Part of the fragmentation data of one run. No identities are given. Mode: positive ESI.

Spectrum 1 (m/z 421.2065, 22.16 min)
<mz>95.0846 103.0522 105.0662 106.0700 130.0538 130.1602 190.0972 251.1335 271.2243 274.0704 290.0938 293.2035 298.0738 311.2155 323.1525 341.2123 348.2252 362.2646 364.0909 379.3754 387.2625 392.1708 401.2694 402.2234 404.1658 405.1302 405.3136 419.3560</mz>
<intensity>10 14 100 4 6 10 4 4 6 4 8 5 4 4 5 5 4 4 4 4 11 5 4 5 6 4 5 7</intensity>

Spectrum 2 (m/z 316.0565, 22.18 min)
<mz>95.0806 96.0873 105.0290 107.9629 109.0556 117.0622 119.0557 121.0702 134.0948 135.0537 136.0610 173.1022 255.1449 256.0933 259.0917 260.0681 261.0652 267.1872 270.1814 271.2002 273.1424 281.2444 296.1465 297.2618 300.1781 302.1456 314.2405 314.3393</mz>
<intensity>15 23 56 15 17 15 23 15 24 15 24 21 18 20 16 28 15 16 19 30 15 24 17 19 24 15 46 100</intensity>

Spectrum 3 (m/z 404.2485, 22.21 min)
<mz>95.0760 96.0414 101.0592 107.0906 109.1003 125.0462 138.0446 272.6953 279.1923 280.1990 281.1927 283.2602 293.2118 305.0576 308.0972 310.2330 315.2464 327.0934 330.1537 341.2471 351.2125 366.2132 372.2729 372.9224 386.2464 389.0793 402.1758 402.3741</mz>
<intensity>4 18 3 5 8 4 3 3 100 28 3 4 4 4 5 4 5 3 3 4 4 4 5 3 5 4 6 5</intensity>

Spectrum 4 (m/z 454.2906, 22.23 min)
<mz>105.0673 106.0620 107.0886 109.0959 261.0780 262.1426 264.1956 265.1971 290.1066 313.2719 321.1215 330.1525 345.2327 347.2462 371.2468 377.1845 381.3062 382.3136 399.3118 400.3237 417.3298 419.3355 420.2095 435.2658 437.3374 438.2129 439.1048 448.7534</mz>
<intensity>96 23 20 23 27 21 44 23 34 98 23 21 21 21 31 26 100 58 56 22 36 53 21 23 31 24 27 20</intensity>

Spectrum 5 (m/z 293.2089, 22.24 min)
<mz>96.0418 100.0402 105.0622 107.0417 109.0599 111.0389 116.0923 117.0721 118.0672 119.0851 130.0590 141.0713 155.0998 157.0900 158.1062 197.0956 224.9306 257.1910 263.0948 273.1890 275.1806 276.2060 277.2625 277.8735 280.0352 291.0885 291.2462 293.2057</mz>
<intensity>31 25 82 24 18 49 16 44 23 26 42 23 27 20 23 29 31 36 18 28 35 51 20 14 51 52 48 100</intensity>

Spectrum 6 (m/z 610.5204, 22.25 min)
<mz>95.0791 274.0864 289.1227 290.0977 302.1127 310.2236 313.1542 322.0689 330.1511 333.1948 337.1163 355.0582 363.1612 363.2942 376.1315 380.3323 381.3289 410.1647 419.9858 503.2708 546.3151 572.2632 590.4996 593.4353 596.2438 607.3793 608.2236 610.5179</mz>
<intensity>5 3 3 4 3 4 4 4 4 6 3 3 4 3 3 73 19 4 3 4 3 3 3 3 5 4 4 100</intensity>

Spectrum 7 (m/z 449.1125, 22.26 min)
<mz>98.0920 117.0551 119.0664 130.0610 289.0995 298.1075 308.2695 315.0799 316.0807 326.2675 327.2747 330.1224 342.0893 350.2187 355.0593 362.2307 389.0859 412.2458 413.2711 414.3120 415.3207 418.0612 431.1030 446.2433 446.3469 447.0522 447.2659 449.1150</mz>
<intensity>7 6 10 11 12 9 13 16 14 100 14 8 8 6 6 6 5 6 7 6 5 6 7 6 8 8 13 90</intensity>

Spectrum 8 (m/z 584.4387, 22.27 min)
<mz>93.0627 99.0792 105.0668 142.0560 259.1139 262.1077 271.1247 301.0455 316.0541 323.0760 326.2129 328.1828 335.2332 336.1905 393.2727 411.1193 411.2586 449.1699 460.2917 469.1169 497.2932 527.1751 540.1401 549.2322 567.2615 567.4057 568.4060 582.3206</mz>
<intensity>32 44 62 32 64 32 37 43 31 34 43 41 37 41 43 32 51 35 31 37 44 35 58 38 40 100 32 59</intensity>

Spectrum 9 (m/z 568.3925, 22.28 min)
<mz>109.1029 144.0844 271.0678 294.1943 307.1806 320.1806 334.0999 336.2055 355.2561 356.2646 358.1485 378.1661 394.1614 402.1616 424.1825 426.0418 436.2021 450.0874 499.1975 524.0725 524.1827 547.3807 550.3659 552.1012 553.1085 553.3047 566.1813 566.3361</mz>
<intensity>25 45 31 24 35 35 32 48 52 48 33 27 30 24 27 28 24 24 44 27 25 28 38 100 58 39 30 39</intensity>

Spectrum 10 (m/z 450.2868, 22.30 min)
<mz>97.0986 107.0125 109.0968 271.0777 280.2729 304.0683 307.2095 308.2651 309.1058 312.1243 316.0847 320.1493 326.2641 327.2776 338.2443 363.2908 381.3247 397.3099 398.2821 399.3209 405.1770 414.2932 417.2946 431.1463 432.1652 436.2273 448.2242 448.3433</mz>
<intensity>6 5 8 6 5 6 4 8 6 4 10 5 100 12 5 5 5 8 5 6 5 12 6 8 5 5 8 4</intensity>

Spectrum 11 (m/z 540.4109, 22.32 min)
<mz>105.0607 117.0895 131.0716 288.1156 291.2006 309.2438 329.0430 338.1781 349.1326 351.2008 355.2504 358.1321 364.1592 366.1786 367.2575 396.1721 407.0971 424.2684 426.3363 429.2493 484.3265 505.2441 521.2645 523.3840 524.3782 537.4614 538.1959 538.3284</mz>
<intensity>27 44 31 30 44 31 32 40 27 51 68 39 42 100 31 27 28 26 29 30 30 41 26 59 42 29 42 65</intensity>

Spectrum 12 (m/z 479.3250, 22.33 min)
<mz>109.1189 155.1479 265.0831 265.1833 275.0685 289.0782 292.0736 293.0742 313.0742 316.1408 317.0840 326.0929 331.0925 335.0884 339.2860 358.2032 362.1876 375.0869 403.1929 419.1776 420.1591 421.1929 447.1796 448.1761 460.0689 462.1584 465.1686 477.3241</mz>
<intensity>4 7 5 5 4 5 6 4 6 4 4 4 5 4 16 5 4 4 6 16 4 15 100 5 6 4 7 12</intensity>

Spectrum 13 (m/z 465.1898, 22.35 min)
<mz>95.0838 265.0750 266.0867 278.0632 279.0690 289.0846 290.1067 293.0782 294.1011 307.0978 308.0910 311.0899 317.0856 319.0645 335.0929 336.0941 401.1773 403.1903 419.1848 420.1903 421.1949 422.2157 447.1787 448.1794 449.1844</mz>
<intensity>4 3 2 2 3 5 3 13 2 5 4 2 3 3 15 4 4 4 24 7 25 4 100 26 4</intensity>

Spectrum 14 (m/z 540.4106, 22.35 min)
<mz>107.0880 260.1032 273.1028 277.0516 295.2410 309.2570 310.2537 311.0948 316.1795 319.0316 329.0292 329.2144 330.1530 334.1795 338.1652 366.1718 373.2737 393.3118 417.2427 429.0766 447.1640 475.1865 484.3318 495.2648 523.3875 524.3943 538.1904 538.3672</mz>
<intensity>25 20 25 30 20 100 27 29 20 23 31 21 21 21 31 73 21 21 24 37 20 26 30 20 84 26 29 29</intensity>

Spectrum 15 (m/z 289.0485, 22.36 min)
<mz>91.0469 105.0730 105.9600 111.0769 115.0502 117.9327 125.0948 128.0543 130.1532 135.1242 153.1256 174.0316 233.0525 246.2673 258.1057 262.0380 270.1577 271.2411 273.0442 273.1818 273.9715 275.1818 283.1025 287.1165 287.3298 289.0443</mz>
<intensity>18 24 8 23 52 8 20 16 16 19 19 8 13 16 24 19 34 8 8 18 8 24 18 12 15 100</intensity>

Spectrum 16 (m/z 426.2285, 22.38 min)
<mz>104.0393 105.0740 110.0533 113.1087 119.0827 130.0621 132.0737 144.0765 288.1271 291.1889 293.0444 307.1831 308.1585 309.2655 313.2054 327.0557 346.1402 347.2308 355.2583 374.1585 374.2667 380.2149 381.2298 382.2027 391.2551 408.2416 410.2470 424.2675</mz>
<intensity>14 19 18 14 12 13 12 14 12 32 15 68 13 14 16 12 16 22 24 14 13 100 46 16 15 12 15 19</intensity>

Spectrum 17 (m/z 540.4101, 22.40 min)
<mz>98.0538 99.0780 115.0831 117.0884 144.0734 270.0555 281.0794 288.0630 288.1381 309.2484 317.2202 330.1395 332.2043 342.2217 346.1935 347.2522 348.2374 366.1756 393.3134 395.1758 406.1792 431.1743 495.2922 521.2225 523.3774 524.2859 538.2552 540.4044</mz>
<intensity>14 18 20 30 16 22 15 17 18 33 16 18 18 20 16 14 16 19 15 15 24 21 14 16 51 15 23 100</intensity>

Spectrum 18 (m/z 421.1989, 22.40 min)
<mz>95.0829 105.0628 267.1023 275.1878 290.2026 291.0927 293.0768 307.1682 309.1108 310.1299 311.0925 332.0834 344.1088 351.1596 361.1763 362.1191 363.1168 363.1915 375.2914 379.1502 380.1534 381.1594 385.2174 387.2532 403.1937 404.1915 419.3302 421.2006</mz>
<intensity>6 3 12 4 4 2 6 3 11 2 3 2 3 6 3 13 4 3 2 100 35 9 5 3 23 6 4 69</intensity>

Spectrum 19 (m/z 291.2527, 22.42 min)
<mz>91.0483 94.0380 95.0080 98.0532 101.0097 103.0536 105.0593 106.0787 108.0900 117.0660 128.0546 145.0849 148.0182 151.0860 158.0915 252.1460 273.0726 274.1932 275.1974 287.9267 289.0318 289.1578</mz>
<intensity>100 56 53 48 37 47 47 28 61 59 38 61 47 34 75 52 39 67 47 22 61 57</intensity>

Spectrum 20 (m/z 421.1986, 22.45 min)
<mz>95.0787 105.0623 145.0686 261.1395 262.1434 263.1611 265.0771 267.1033 275.0728 277.1455 281.1196 291.0984 293.0820 305.1050 309.1133 310.1144 311.0875 330.1466 361.1248 362.1241 375.1981 379.1543 380.1495 393.1984 403.1849 404.1887 419.3407 421.2006</mz>
<intensity>5 3 1 3 2 3 3 7 2 2 3 3 4 2 13 4 1 2 2 2 2 25 4 3 30 5 1 100</intensity>

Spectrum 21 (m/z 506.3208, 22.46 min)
<mz>130.0638 275.1069 277.2144 290.1134 295.2232 298.2131 300.0999 307.1034 317.2055 321.1859 329.1834 334.1414 335.2140 377.1285 391.1584 421.2000 424.2925 457.1888 460.2036 470.2918 471.2861 474.2337 475.2241 488.2460 489.2491 503.2589 504.2496 506.3194</mz>
<intensity>6 2 7 3 11 2 2 2 2 2 2 4 2 3 3 3 4 4 3 7 2 7 2 2 9 2 6 100</intensity>

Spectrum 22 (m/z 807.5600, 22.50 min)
<mz>295.1438 304.1721 308.1631 324.1987 330.1488 331.1515 333.1953 337.2428 345.1548 351.2168 365.2125 366.2074 366.3176 367.2274 383.2377 388.0965 388.1910 389.2136 465.3275 505.2817 521.2938 524.3204 546.2920 565.3351 566.3365 666.4453 804.6007 807.5524</mz>
<intensity>3 3 5 4 13 3 3 3 3 4 16 11 3 3 4 3 6 4 7 3 3 3 3 6 12 3 3 100</intensity>

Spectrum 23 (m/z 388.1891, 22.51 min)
<mz>105.0362 273.0805 286.0830 288.1010 300.1012 314.1168 315.1222 330.1485 331.1544 332.1622</mz>
<intensity>3 2 6 5 6 10 5 100 20 3</intensity>

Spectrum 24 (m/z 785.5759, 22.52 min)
<mz>100.0328 102.0908 112.0432 154.0849 283.1250 323.0859 326.3088 327.3105 344.1764 361.2422 362.2487 363.2480 383.2177 401.2341 402.2454 425.3319 426.3255 427.2238 427.3360 443.2333 444.2487 476.2077 543.4471 613.2952 625.4513 626.4541 627.4540 785.5731</mz>
<intensity>5 12 3 3 4 3 9 5 3 100 26 5 3 17 3 29 8 3 3 7 3 2 5 3 70 48 11 74</intensity>

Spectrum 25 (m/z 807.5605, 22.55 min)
<mz>308.1440 309.1637 323.2057 330.1559 331.1678 346.2884 351.2187 352.2101 365.2134 366.2212 367.2343 383.2148 392.3156 394.2201 396.2188 421.2396 424.2207 465.2208 465.3419 466.3266 487.1508 487.3371 565.3364 566.3314 567.3600 647.4581 666.4269 807.5585</mz>
<intensity>3 3 3 3 2 2 5 3 24 12 3 4 2 3 3 2 2 6 6 6 3 4 11 12 6 3 5 100</intensity>

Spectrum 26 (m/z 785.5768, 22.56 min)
<mz>100.0368 102.0911 201.1239 283.1314 289.0724 295.0977 305.2467 323.2667 326.2979 361.2418 362.2484 363.2363 373.2446 401.2324 402.2537 403.1759 425.3399 426.3320 429.3329 443.2309 465.2092 467.2073 543.4348 613.3145 625.4481 626.4543 627.4583 785.5770</mz>
<intensity>13 12 5 5 4 4 4 6 7 100 27 5 3 5 5 3 10 13 4 7 9 8 4 5 76 36 10 75</intensity>

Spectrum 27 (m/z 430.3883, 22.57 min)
<mz>115.0751 117.0538 261.1007 262.1062 311.0303 311.2931 312.0304 312.2950 411.3256 412.3208 430.3875</mz>
<intensity>3 3 15 7 8 100 3 23 7 4 85</intensity>

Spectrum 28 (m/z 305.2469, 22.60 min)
<mz>91.0505 93.0614 95.0807 105.0648 106.0601 107.0827 109.1058 120.0829 130.0632 131.0731 134.0928 144.0759 260.1980 287.2187 288.1956 289.1975 303.1843</mz>
<intensity>4 3 4 3 4 10 3 2 14 4 3 3 9 2 100 16 7</intensity>

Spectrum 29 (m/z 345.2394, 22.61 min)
<mz>327.0761 328.0768 329.0708 345.2417</mz>
<intensity>100 27 4 51</intensity>

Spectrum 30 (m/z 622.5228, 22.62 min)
<mz>98.0935 105.0678 130.0664 303.1856 304.1919 314.0917 328.1746 339.1287 367.0998 368.1270 372.0493 380.3303 381.3329 382.0501 382.3357 393.1632 397.2989 398.3209 413.1122 431.1211 449.2507 452.1873 458.1668 602.3384 619.3406 620.1685 620.3494 622.5146</mz>
<intensity>5 2 2 3 2 2 3 1 5 1 1 52 16 1 2 1 2 2 3 2 2 2 2 2 3 2 4 100</intensity>

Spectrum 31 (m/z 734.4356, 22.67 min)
<mz>290.1189 291.1274 302.1194 328.1912 330.1477 331.1445 332.1588 340.0877 371.1756 373.1635 376.1702 409.2654 413.2143 416.2556 419.2518 421.1387 468.1234 473.1699 488.2362 490.1338 503.2675 504.2702 505.2833 505.4155 562.3153 731.5323 732.5162 734.4380</mz>
<intensity>56 7 5 5 68 17 21 4 4 4 4 6 4 6 4 4 6 5 9 4 100 38 6 4 4 6 11 9</intensity>

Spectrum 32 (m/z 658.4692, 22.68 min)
<mz>101.0552 130.0632 291.1863 299.2447 303.1783 316.1024 317.2534 328.2149 330.1416 332.2081 335.2166 336.2203 338.1329 345.1311 345.2390 346.0683 346.2385 347.2174 349.1649 379.2233 391.2126 425.1613 461.1226 470.1548 488.2874 643.4374 656.2741 658.4603</mz>
<intensity>100 26 13 14 17 13 13 13 61 15 52 17 14 14 71 14 40 16 13 13 22 13 13 19 13 26 22 79</intensity>

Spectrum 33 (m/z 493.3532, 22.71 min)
<mz>105.0611 109.0984 130.0432 135.0575 259.1365 301.1641 313.2649 315.1995 318.1677 325.0663 328.1393 331.1440 340.2167 345.1650 355.2711 357.1915 372.1234 408.1192 416.2594 417.0938 424.3277 435.2091 451.2393 459.3187 460.1290 476.2433 478.2396 491.1817</mz>
<intensity>38 46 41 35 32 38 30 32 44 34 31 43 31 29 100 29 31 37 29 28 33 30 48 46 29 37 56 100</intensity>

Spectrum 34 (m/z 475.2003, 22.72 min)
<mz>105.0653 271.1373 285.2461 286.1012 286.2444 298.1162 301.1659 304.1034 310.1177 312.1333 313.1347 326.1170 327.1238 328.1210 330.1431 331.1559 339.6879 340.0857 342.1424 343.1490 355.1041 381.1286 382.1288 444.1852 459.2252 473.1158 473.2989 475.2071</mz>
<intensity>17 16 51 9 12 35 9 15 8 46 16 33 100 21 48 8 8 12 77 17 23 40 17 9 12 20 8 20</intensity>

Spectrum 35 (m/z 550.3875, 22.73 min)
<mz>98.9818 123.0845 144.0467 265.0847 316.1038 329.0112 330.1443 333.1906 334.2119 353.2194 356.2750 373.2359 378.2535 397.3464 401.2486 417.1654 472.2824 488.2773 489.2835 503.2889 504.2994 505.3414 506.3158 507.3117 515.2071 532.1423 534.2914 548.3286</mz>
<intensity>21 20 18 23 32 24 40 100 27 18 31 24 50 19 20 19 21 25 18 29 45 18 92 51 21 21 19 46</intensity>

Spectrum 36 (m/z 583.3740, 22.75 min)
<mz>105.0658 130.0638 319.2367 331.2158 337.2492 355.2621 356.2651 357.2633 373.2737 374.2760 530.3146 583.3754</mz>
<intensity>4 5 3 2 3 100 23 4 26 5 4 10</intensity>

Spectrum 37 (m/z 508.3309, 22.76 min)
<mz>95.0798 107.0590 130.0520 135.0853 273.0840 278.1538 283.1208 286.0939 291.1677 292.1607 296.2317 305.1570 314.1166 319.1761 320.1816 330.1469 335.2108 336.2140 389.2565 452.2752 455.3152 458.2405 473.3113 490.1984 491.1949 492.2636 506.3203 508.3304</mz>
<intensity>2 3 3 3 2 2 2 2 3 2 4 7 2 4 2 2 44 12 4 2 3 3 3 2 2 4 7 100</intensity>

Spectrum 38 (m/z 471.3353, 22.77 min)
<mz>105.0671 107.0793 111.0812 130.0638 265.1997 273.0841 277.2176 285.2405 295.2209 296.6953 316.1024 327.1124 327.1953 330.1425 333.1600 339.0865 340.1652 342.1696 343.0311 359.1307 370.1343 381.1276 411.2401 421.2255 438.1884 439.2853 469.0536 469.2318</mz>
<intensity>60 23 17 69 18 19 31 68 100 20 18 18 18 33 19 20 18 26 17 19 19 26 31 22 29 23 26 44</intensity>

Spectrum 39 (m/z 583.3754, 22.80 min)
<mz>105.0690 107.0839 119.0837 130.0637 131.0779 133.0984 145.1017 337.2505 355.2625 356.2656 357.2682 373.2740 374.2744 530.3251 583.3726</mz>
<intensity>4 4 3 7 2 2 2 3 100 27 3 33 9 4 12</intensity>

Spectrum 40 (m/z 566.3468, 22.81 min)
<mz>107.0894 119.0823 130.0613 131.0687 273.1818 337.2531 355.2622 356.2618 357.2693 373.2725 374.2776 530.3204</mz>
<intensity>2 2 16 3 2 6 100 27 3 18 5 3</intensity>

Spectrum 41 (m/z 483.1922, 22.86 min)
<mz>110.0588 130.0560 132.0855 145.0902 146.0877 174.1229 285.1936 289.0532 292.1371 305.1366 310.0953 317.1916 330.1624 331.1688 332.1696 335.1053 340.2903 382.1301 392.1120 410.0809 413.0875 430.1769 431.3065 436.1442 465.1936 480.3655 481.2479 481.4160</mz>
<intensity>100 60 73 90 33 75 40 33 46 33 44 44 83 50 36 32 64 33 33 57 39 34 44 43 91 49 60 43</intensity>

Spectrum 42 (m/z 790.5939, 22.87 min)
<mz>276.0918 285.2485 291.2192 306.0510 317.7499 324.0659 349.2620 367.2624 375.0928 377.2459 386.2468 407.3072 416.1431 421.2422 432.1713 451.2058 466.1226 536.2356 538.2515 605.5425 606.5391 650.2918 757.3972 763.1846 773.5594 774.5615 775.5400 776.5314</mz>
<intensity>37 39 53 33 37 33 74 57 34 54 42 55 37 46 39 58 55 46 51 97 70 38 37 34 45 100 35 34</intensity>

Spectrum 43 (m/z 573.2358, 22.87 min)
<mz>99.0353 130.1604 144.0764 255.2395 257.0463 301.1116 302.1135 303.1757 317.2123 318.2093 319.2119 321.1994 327.0902 330.1472 378.0670 385.1009 400.1179 401.1288 402.1174 415.2479 424.0478 429.2565 456.0272 537.2764 555.4087 556.1982 557.1904 571.2205</mz>
<intensity>4 8 3 8 5 5 10 8 58 5 5 4 3 4 4 3 100 13 4 9 3 3 9 4 8 4 4 8</intensity>

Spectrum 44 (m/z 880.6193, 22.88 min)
<mz>274.2270 294.0929 296.0639 303.1769 312.2911 355.2535 364.2550 365.1968 371.2642 373.2532 374.2505 376.1642 387.2765 396.1418 404.1545 427.2452 491.2828 494.3098 511.2903 535.3683 539.7963 543.2635 627.0756 627.1960 668.5262 686.5057 725.2620 746.4607</mz>
<intensity>20 28 19 20 27 33 22 19 31 100 56 21 53 19 19 38 19 25 39 26 23 20 22 22 27 43 20 19</intensity>

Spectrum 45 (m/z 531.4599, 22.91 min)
<mz>277.2238 278.2267 318.2513 319.2512</mz>
<intensity>100 15 13 2</intensity>

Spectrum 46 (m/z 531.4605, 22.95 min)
<mz>277.2242 278.2274 318.2509 319.2556</mz>
<intensity>100 15 15 3</intensity>

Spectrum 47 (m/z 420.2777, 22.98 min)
<mz>95.0807 107.0194 107.0817 109.0983 120.0112 121.0072 122.0277 133.0322 179.0329 284.2628 299.2603 300.2559 301.2618 302.1034 312.2530 313.2574 344.2255 345.2317 346.2354 347.2224 357.2466 384.2576 402.2613 418.3392</mz>
<intensity>5 7 3 4 16 2 10 3 3 2 23 5 3 2 50 11 100 23 6 2 2 4 2 4</intensity>

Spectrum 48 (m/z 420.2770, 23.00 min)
<mz>95.0825 103.0122 104.9962 107.0145 109.0978 114.0349 115.0198 120.0093 121.0063 122.0235 133.0290 196.0631 299.2530 300.2594 302.1070 312.2504 313.2529 314.2565 326.2164 344.2247 345.2283 346.2236 374.2704 375.2870 384.2465 402.2796 403.2517 420.2742</mz>
<intensity>4 3 3 11 5 5 3 18 2 13 2 3 32 6 2 65 9 2 2 100 21 7 4 2 3 3 3 10</intensity>

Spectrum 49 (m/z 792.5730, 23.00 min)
<mz>122.0210 133.0884 309.1866 313.2657 330.1584 397.2452 398.2448 415.2453 420.2708 442.2655 454.2802 458.2332 473.1966 538.3380 540.1246 541.2976 573.3659 605.5447 606.5520 620.1991 635.3749 775.3036 775.5388 775.8152 776.5522 777.5495 778.5200 792.5677</mz>
<intensity>1 2 2 2 1 2 1 1 2 3 2 2 2 2 2 2 2 12 3 2 1 1 12 1 11 5 1 100</intensity>

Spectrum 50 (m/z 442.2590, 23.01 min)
<mz>91.0475 105.0670 115.0485 118.0667 272.2002 281.1978 283.1542 287.0564 299.1591 316.0510 318.1083 324.1768 327.0164 341.0869 352.1863 354.2025 363.1398 371.2357 384.1486 385.2274 386.2378 398.1217 409.1576 412.2279 426.2204 440.2050 440.4128 442.2599</mz>
<intensity>2 1 1 1 2 1 1 1 1 1 2 2 1 1 1 1 1 1 1 2 1 1 3 1 2 1 2 100</intensity>

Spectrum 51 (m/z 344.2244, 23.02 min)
<mz>93.0637 101.0770 111.0551 112.0184 249.1556 258.1756 262.0837 267.0985 267.2607 281.1703 285.1819 290.3040 291.1620 292.2113 296.2615 298.0798 299.2050 300.1008 302.1129 307.1801 309.1797 314.1212 325.2111 327.2788 329.0475 330.1427 331.1713 335.2116</mz>
<intensity>60 49 46 47 44 49 56 45 45 51 94 53 56 42 43 63 46 52 100 63 58 88 45 48 44 94 53 43</intensity>

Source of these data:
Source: Bacteria (unidentified marine isolate)
Mass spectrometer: micrOTOF-Q II
Sample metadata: material: bacterial culture extract; insecticidal activity class: C; extract: ethyl acetate; method: C18 reverse phase, ESI positive, micrOTOF-Q II; medium: A1 liquid medium; setting: cnidarian-associated
Study: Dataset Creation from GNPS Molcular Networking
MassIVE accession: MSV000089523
